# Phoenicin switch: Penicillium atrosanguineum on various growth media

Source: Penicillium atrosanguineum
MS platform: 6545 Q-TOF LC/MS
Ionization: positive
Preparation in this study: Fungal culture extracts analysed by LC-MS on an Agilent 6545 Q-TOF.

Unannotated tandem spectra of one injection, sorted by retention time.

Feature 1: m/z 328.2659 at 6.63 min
41.0375:3 | 75.0253:48 | 98.9835:37 | 101.0721:2 | 117.0733:100 | 174.9935:20 | 176.9888:6 | 251.0007:8 | 252.0020:4 | 252.9966:18 | 286.2197:31 | 287.2191:2 | 328.2663:83

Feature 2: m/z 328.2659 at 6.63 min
46.9951:2 | 57.0695:3 | 75.0256:100 | 98.9842:78 | 117.0729:30 | 174.9937:3 | 286.2189:25

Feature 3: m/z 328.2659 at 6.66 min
75.0255:46 | 98.9845:40 | 117.0722:100 | 174.9927:20 | 175.9935:3 | 176.9886:5 | 250.9957:4 | 252.9975:8 | 286.2185:29 | 328.2662:66

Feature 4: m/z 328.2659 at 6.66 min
57.0702:3 | 71.0847:2 | 75.0257:100 | 76.0253:3 | 98.9845:48 | 117.0733:26 | 176.9883:3 | 242.2334:3 | 286.2197:18

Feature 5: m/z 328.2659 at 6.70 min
75.0256:53 | 98.9848:55 | 117.0731:100 | 174.9916:27 | 175.9926:4 | 176.9882:14 | 198.9513:4 | 250.9983:4 | 252.9966:14 | 286.2187:16 | 287.2134:2 | 328.2664:61

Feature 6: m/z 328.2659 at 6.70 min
57.0695:5 | 75.0254:100 | 76.0253:2 | 98.9844:62 | 117.0742:20 | 186.0632:2 | 242.2285:3 | 286.2188:21

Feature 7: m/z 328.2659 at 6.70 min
57.0699:4 | 62.9621:3 | 75.0255:100 | 80.9732:11 | 81.0693:2 | 98.9841:37

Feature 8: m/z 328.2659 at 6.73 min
75.0254:56 | 98.9844:55 | 117.0735:100 | 118.0722:4 | 174.9928:18 | 176.9909:12 | 252.9966:5 | 286.2213:29 | 328.2679:89

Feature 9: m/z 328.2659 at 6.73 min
75.0256:100 | 88.0576:2 | 98.9837:52 | 117.0737:31 | 242.2289:3 | 286.2188:20

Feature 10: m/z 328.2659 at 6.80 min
57.0689:5 | 71.0870:8 | 75.0255:100 | 98.9837:43 | 117.0740:23 | 118.0334:3 | 286.2173:14

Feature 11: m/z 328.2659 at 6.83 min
57.0683:5 | 71.0864:2 | 75.0254:100 | 98.9840:55 | 117.0726:25 | 174.9912:6 | 242.2283:2 | 286.2194:26 | 287.2250:3

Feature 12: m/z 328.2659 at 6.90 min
55.0547:2 | 71.0857:2 | 75.0255:100 | 89.0586:2 | 98.9845:40 | 117.0722:34 | 174.9889:3 | 286.2192:12

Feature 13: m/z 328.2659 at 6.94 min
46.9954:3 | 57.0687:4 | 75.0253:100 | 76.0251:2 | 98.0313:4 | 98.9836:33 | 100.9859:4 | 106.9584:2 | 117.0727:32 | 252.9958:2 | 286.2183:20 | 300.0102:2

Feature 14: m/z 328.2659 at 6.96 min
44.9797:3 | 57.0696:3 | 75.0257:100 | 98.9846:40 | 117.0729:32 | 242.2286:3 | 286.2191:24

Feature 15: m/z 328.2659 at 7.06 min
75.0253:42 | 98.9830:18 | 117.0717:100 | 174.9931:9 | 252.9996:2 | 286.2174:17 | 328.2653:75

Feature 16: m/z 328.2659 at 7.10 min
43.0536:3 | 75.0255:100 | 76.0284:3 | 98.9840:31 | 117.0724:19 | 242.2281:3 | 286.2197:25

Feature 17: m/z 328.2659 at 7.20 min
73.0832:2 | 75.0255:100 | 98.9841:26 | 117.0715:23 | 174.9936:3 | 242.2286:4 | 286.1655:2 | 286.2215:21

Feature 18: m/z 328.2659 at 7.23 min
43.0539:10 | 46.9947:3 | 75.0256:100 | 80.9732:3 | 98.9849:31

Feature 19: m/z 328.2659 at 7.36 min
43.0539:4 | 57.0700:3 | 75.0253:100 | 98.9845:39 | 115.0480:3 | 117.0720:21 | 155.0845:2 | 286.2190:24

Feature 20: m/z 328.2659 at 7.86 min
43.0516:3 | 57.0686:3 | 75.0256:100 | 98.9840:10 | 117.0713:31 | 118.0334:2 | 123.0789:3 | 242.2279:3 | 286.2188:14

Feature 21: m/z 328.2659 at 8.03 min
71.0844:4 | 75.0255:100 | 98.9847:14 | 117.0717:43 | 169.0958:4 | 286.2199:42 | 287.2013:2

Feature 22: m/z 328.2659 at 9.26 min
75.0255:54 | 98.9849:6 | 101.0727:4 | 117.0716:100 | 117.1114:3 | 175.9966:5 | 176.9886:10 | 286.2180:21 | 293.2456:3 | 326.7223:3 | 328.2653:77

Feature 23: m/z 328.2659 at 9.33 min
63.0003:4 | 75.0255:100 | 98.9838:5 | 117.0740:33 | 242.2294:4 | 286.2179:44

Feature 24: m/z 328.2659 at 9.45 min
75.0254:35 | 98.9853:3 | 117.0729:100 | 174.9936:8 | 252.9960:5 | 286.2225:34 | 328.2656:74

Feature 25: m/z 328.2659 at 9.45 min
71.0870:3 | 75.0253:100 | 85.1015:3 | 98.9847:5 | 117.0717:31 | 286.2191:21

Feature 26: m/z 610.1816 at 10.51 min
73.0468:6 | 147.0641:3 | 186.2193:2 | 221.0833:30 | 281.0498:17 | 355.0695:100 | 356.0681:5 | 371.1018:2 | 415.0323:8 | 489.0647:2 | 610.1823:14

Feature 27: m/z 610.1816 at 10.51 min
73.0463:100 | 74.0434:4 | 147.0653:43 | 207.0321:12 | 221.0827:32 | 222.0843:3 | 266.9991:45 | 267.9951:4 | 281.0500:37 | 326.9671:12 | 341.0137:4 | 355.0699:23 | 356.0655:3 | 400.9858:12

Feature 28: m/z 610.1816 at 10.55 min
73.0467:94 | 74.0491:7 | 147.0644:26 | 187.2196:3 | 207.0314:17 | 221.0818:42 | 222.0814:5 | 266.9982:100 | 267.9985:4 | 268.9740:6 | 281.0509:34 | 326.9609:7 | 355.0721:28 | 400.9833:21

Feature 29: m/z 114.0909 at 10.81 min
41.0371:25 | 44.0117:100 | 44.0480:4 | 45.0329:15 | 55.0529:14

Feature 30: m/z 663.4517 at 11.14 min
57.0692:2 | 152.0135:5 | 327.0783:3 | 375.1690:2 | 383.1402:10 | 430.8577:2 | 439.2025:53 | 440.2054:3 | 495.2646:100 | 551.3215:11

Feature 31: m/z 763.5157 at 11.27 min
59.0596:38 | 60.0438:11 | 101.0700:100

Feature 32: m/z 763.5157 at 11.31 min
59.0596:30 | 60.0436:11 | 101.0701:100

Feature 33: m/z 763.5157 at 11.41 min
59.0594:18 | 60.0431:14 | 101.0698:100

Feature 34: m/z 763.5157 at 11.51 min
59.0592:10 | 101.0701:100 | 763.5164:36

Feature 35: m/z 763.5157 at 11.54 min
59.0598:36 | 60.0431:19 | 101.0700:100

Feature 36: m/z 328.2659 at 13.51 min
75.0254:35 | 117.0736:100 | 245.8994:3 | 246.8628:57 | 247.9305:3 | 268.9121:3 | 286.2175:19 | 328.2664:94

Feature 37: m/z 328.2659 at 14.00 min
75.0258:100 | 117.0741:27 | 118.0750:3 | 172.8628:6 | 229.9151:3 | 242.2271:6 | 286.2217:24
